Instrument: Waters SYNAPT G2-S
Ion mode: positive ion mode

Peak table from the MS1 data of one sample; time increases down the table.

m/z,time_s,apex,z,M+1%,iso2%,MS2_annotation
473.175,271,2.3e4,-,-,-,
135.117,271,2.2e4,-,-,-,
265.143,271,2.2e4,-,-,-,
155.086,271,2.1e4,1,19,-,
223.133,271,1.8e4,-,-,-,
107.086,271,1.7e4,-,-,-,
125.096,271,1.7e4,1,11,-,
128.062,271,1.6e4,-,-,-,
153.128,271,1.4e4,-,-,-,
328.211,271,1.3e4,-,-,-,
247.133,271,1.2e4,-,-,-,
105.070,271,1.1e4,-,-,-,
329.159,271,1.0e4,-,-,-,
283.153,271,9.7e3,-,-,-,
413.142,271,9.6e3,1,15,-,
275.127,271,9.5e3,-,-,-,
399.163,271,9.3e3,-,-,-,
130.077,271,8.8e3,-,-,-,
141.018,271,8.7e3,-,-,-,
143.086,271,8.4e3,-,-,-,
116.060,271,8.1e3,-,-,-,
159.029,271,6.5e3,-,-,-,
118.065,271,6.0e3,-,-,-,
153.069,271,5.6e3,-,-,-,
231.137,271,5.1e3,-,-,-,
229.123,271,4.9e3,-,-,-,
435.125,275,1.5e6,1,18,-,
259.094,275,4.4e5,1,11,-,
421.146,275,3.5e5,1,18,3,
177.127,275,2.6e5,1,11,-,C12H17O+
159.117,275,1.9e5,1,11,-,C12H15+
117.070,275,1.6e5,1,12,-,
163.075,275,1.1e5,1,10,-,
429.172,275,9.6e4,-,-,-,
451.098,275,9.2e4,1,18,9,
245.115,275,8.0e4,1,12,-,
275.060,275,6.3e4,1,13,-,
107.049,275,3.6e4,-,-,-,
256.085,275,3.5e4,-,-,-,
119.085,275,3.0e4,-,-,-,
205.122,275,2.1e4,1,14,-,
638.183,275,1.4e4,-,-,-,
149.132,275,1.4e4,-,-,-,
432.116,275,1.3e4,-,-,-,
131.086,275,1.2e4,-,-,-,
702.158,275,1.1e4,-,-,-,
335.148,275,9.5e3,-,-,-,
269.136,275,7.6e3,-,-,-,
438.132,275,7.5e3,-,-,-,
301.161,275,6.9e3,-,-,-,
631.193,275,6.0e3,2,64,-,
344.101,275,5.5e3,-,-,-,
317.138,275,5.0e3,-,-,-,
253.142,280,9.3e3,-,-,-,
466.054,280,8.0e3,1,32,-,
450.175,280,6.3e3,-,-,-,
281.076,280,4.9e3,-,-,-,
407.166,283,2.9e4,-,-,-,
293.138,283,1.6e4,-,-,-,
419.130,283,1.0e4,-,-,-,
193.120,283,5.6e3,-,-,-,
354.227,283,5.6e3,-,-,-,
333.130,283,5.1e3,-,-,-,
291.120,283,5.0e3,-,-,-,
369.151,288,2.8e5,1,15,-,
311.148,288,2.0e4,-,-,-,
330.227,288,1.7e4,-,-,-,
193.062,288,1.7e4,-,-,-,
286.201,288,1.4e4,1,16,-,
385.123,288,1.2e4,1,18,-,
184.057,288,7.9e3,-,-,-,
457.203,288,7.4e3,-,-,-,
328.212,292,1.4e4,-,-,-,
271.165,292,7.0e3,-,-,-,
433.109,295,2.7e4,1,20,-,
217.086,295,1.7e4,-,-,-,C13H13O3+
121.065,295,1.4e4,-,-,-,
165.091,300,6.6e3,-,-,-,
537.229,300,6.3e3,-,-,-,
330.227,303,5.1e4,-,-,-,
369.152,303,4.2e4,-,-,-,
452.191,303,2.4e4,-,-,-,
449.178,303,1.8e4,-,-,-,
267.120,308,1.9e4,1,13,-,
303.086,308,1.4e4,1,17,-,
297.167,308,6.6e3,-,-,-,
421.146,312,1.5e5,1,19,3,
159.117,312,2.6e4,1,14,-,C12H15+
177.128,312,2.4e4,1,13,-,C12H17O+
245.115,312,1.8e4,1,14,-,
437.117,312,1.1e4,-,-,-,
117.070,312,1.1e4,-,-,-,
403.135,312,8.9e3,-,-,-,
443.128,312,7.6e3,1,20,-,
451.178,316,1.1e4,-,-,-,
429.172,320,1.0e4,-,-,-,
286.201,323,1.5e6,1,14,-,
227.128,323,5.2e4,-,-,-,
308.183,323,1.1e4,-,-,-,
249.110,328,1.1e4,-,-,-,
419.129,328,8.4e3,-,-,-,
463.156,332,3.2e4,-,-,-,
151.076,332,1.1e4,-,-,-,
407.130,332,5.0e3,-,-,-,
247.133,336,5.7e3,-,-,-,
421.146,340,4.9e5,1,18,-,
363.143,340,1.7e5,1,18,3,C19H23O7+
159.117,340,1.4e5,1,11,-,
403.135,340,1.7e4,1,22,-,
819.302,340,1.6e4,-,-,-,
443.127,340,1.1e4,1,22,-,
299.127,340,1.1e4,-,-,-,
281.116,340,1.0e4,1,24,-,
345.133,340,1.0e4,1,23,-,
327.122,340,7.9e3,-,-,-,
253.122,340,7.1e3,-,-,-,
199.112,340,6.7e3,-,-,-,
317.138,340,5.8e3,-,-,-,
227.107,340,5.7e3,-,-,-,
401.177,340,5.3e3,-,-,-,
407.167,345,3.4e4,-,-,-,
286.201,348,7.8e4,1,15,-,
130.050,348,2.6e4,-,-,-,
328.212,348,1.1e4,-,-,-,
207.101,352,6.3e3,-,-,-,
249.110,352,5.6e3,-,-,-,
189.091,352,5.4e3,-,-,-,
421.146,357,9.4e5,1,18,3,
245.115,357,4.5e5,-,-,-,
159.117,357,2.8e5,1,11,-,
205.123,357,1.6e5,1,12,-,C13H17O2+
117.070,357,9.5e4,-,-,-,
163.076,357,9.2e4,-,-,-,
437.120,357,7.6e4,-,-,-,
365.192,357,5.2e4,-,-,-,
416.191,357,2.6e4,-,-,-,
107.049,357,2.3e4,-,-,-,
131.086,357,1.9e4,-,-,-,
115.054,357,1.9e4,-,-,-,
147.081,357,1.7e4,-,-,-,
129.070,357,1.6e4,-,-,-,
177.091,357,1.5e4,-,-,-,
128.062,357,1.2e4,-,-,-,
317.138,357,1.2e4,-,-,-,
299.127,357,1.1e4,-,-,-,
381.153,357,8.0e3,-,-,-,
203.071,357,7.3e3,-,-,-,
187.112,357,6.5e3,-,-,-,
183.116,357,6.1e3,-,-,-,
157.101,357,5.5e3,-,-,-,
333.131,360,3.0e5,-,-,-,
469.203,360,8.0e4,-,-,-,
293.138,360,6.6e4,-,-,-,
450.175,360,5.2e4,1,23,-,
411.161,360,1.8e4,-,-,-,
191.107,360,1.7e4,-,-,-,
298.201,360,1.7e4,-,-,-,
313.216,360,1.6e4,-,-,-,
173.096,360,1.2e4,-,-,-,
425.141,360,1.0e4,-,-,-,
235.169,360,8.9e3,-,-,-,
209.117,360,8.3e3,-,-,-,
229.143,360,8.3e3,-,-,-,
247.133,360,6.4e3,1,20,-,
411.200,360,6.3e3,-,-,-,
467.188,360,6.0e3,-,-,-,
330.227,365,2.5e5,1,16,2,
278.175,365,1.8e5,-,-,-,
435.198,365,4.4e4,-,-,-,
476.189,365,2.9e4,-,-,-,
201.164,365,1.8e4,-,-,-,
369.151,365,1.2e4,-,-,-,
204.087,365,1.1e4,1,9,-,
407.164,365,9.8e3,-,-,-,
219.174,365,8.7e3,-,-,-,
463.156,365,8.2e3,-,-,-,
372.237,365,7.8e3,-,-,-,
435.161,365,5.7e3,-,-,-,
165.090,365,5.4e3,-,-,-,
253.143,369,3.5e4,-,-,-,
314.222,369,2.9e4,-,-,-,
455.187,369,2.3e4,1,25,-,
275.126,369,1.1e4,-,-,-,
123.117,369,8.4e3,-,-,-,
501.229,369,7.1e3,-,-,-,
310.201,374,2.4e6,1,16,-,
251.128,374,6.1e4,-,-,-,
245.115,374,4.0e4,-,-,-,
419.130,374,3.3e4,-,-,-,
205.122,374,3.2e4,-,-,-,
145.065,374,3.0e4,-,-,-,
273.110,374,1.3e4,-,-,-,
175.112,374,9.4e3,-,-,-,
409.146,374,8.5e3,-,-,-,
255.211,374,6.5e3,-,-,-,
217.159,374,6.4e3,-,-,-,
300.217,377,3.0e5,1,23,-,
457.203,377,2.7e5,-,-,-,
566.264,377,3.8e4,-,-,-,
223.169,377,2.6e4,-,-,-,
